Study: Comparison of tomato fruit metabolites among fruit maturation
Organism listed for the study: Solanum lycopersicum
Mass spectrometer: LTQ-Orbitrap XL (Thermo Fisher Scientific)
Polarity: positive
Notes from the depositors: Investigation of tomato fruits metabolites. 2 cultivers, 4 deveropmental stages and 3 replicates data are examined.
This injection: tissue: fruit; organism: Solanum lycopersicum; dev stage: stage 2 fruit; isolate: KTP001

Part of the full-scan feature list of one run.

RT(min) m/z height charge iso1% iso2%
1.55 578.180 9.4e4 - - -
1.55 362.086 5.7e4 - - -
1.55 578.076 5.6e4 - - -
1.55 278.087 4.9e4 - - -
1.55 156.077 4.3e4 - - -
1.59 327.095 1.3e5 - - -
1.59 139.050 5.5e4 - - -
1.59 166.072 4.9e4 - - -
1.61 269.101 1.5e5 - - -
1.61 328.125 8.1e4 - - -
1.63 339.155 8.3e4 - - -
1.63 327.103 6.0e4 - - -
1.63 577.923 4.4e4 - - -
1.63 457.050 3.4e4 - - -
1.63 113.023 3.3e4 - - -
1.63 128.042 3.2e4 - - -
1.65 241.155 1.0e5 - - -
1.65 631.198 4.1e4 - - -
1.68 253.128 1.2e5 - - -
1.68 267.097 5.3e4 - - -
1.68 397.056 5.2e4 - - -
1.68 116.034 4.1e4 - - -
1.68 125.096 4.0e4 - - -
1.68 382.029 4.0e4 - - -
1.68 206.026 3.7e4 - - -
1.68 122.537 3.6e4 - - -
1.68 129.018 3.5e4 - - -
1.70 186.076 4.8e4 - - -
1.70 578.199 4.8e4 - - -
1.70 378.081 3.3e4 - - -
1.72 219.027 6.3e4 - - -
1.72 578.270 4.4e4 - - -
1.75 322.107 1.6e5 1 12 -
1.75 286.092 9.9e4 - - -
1.75 360.150 9.2e4 - - -
1.75 205.028 6.9e4 - - -
1.75 229.155 6.9e4 - - -
1.75 200.044 5.2e4 - - -
1.75 121.101 3.8e4 - - -
1.75 172.153 3.7e4 - - -
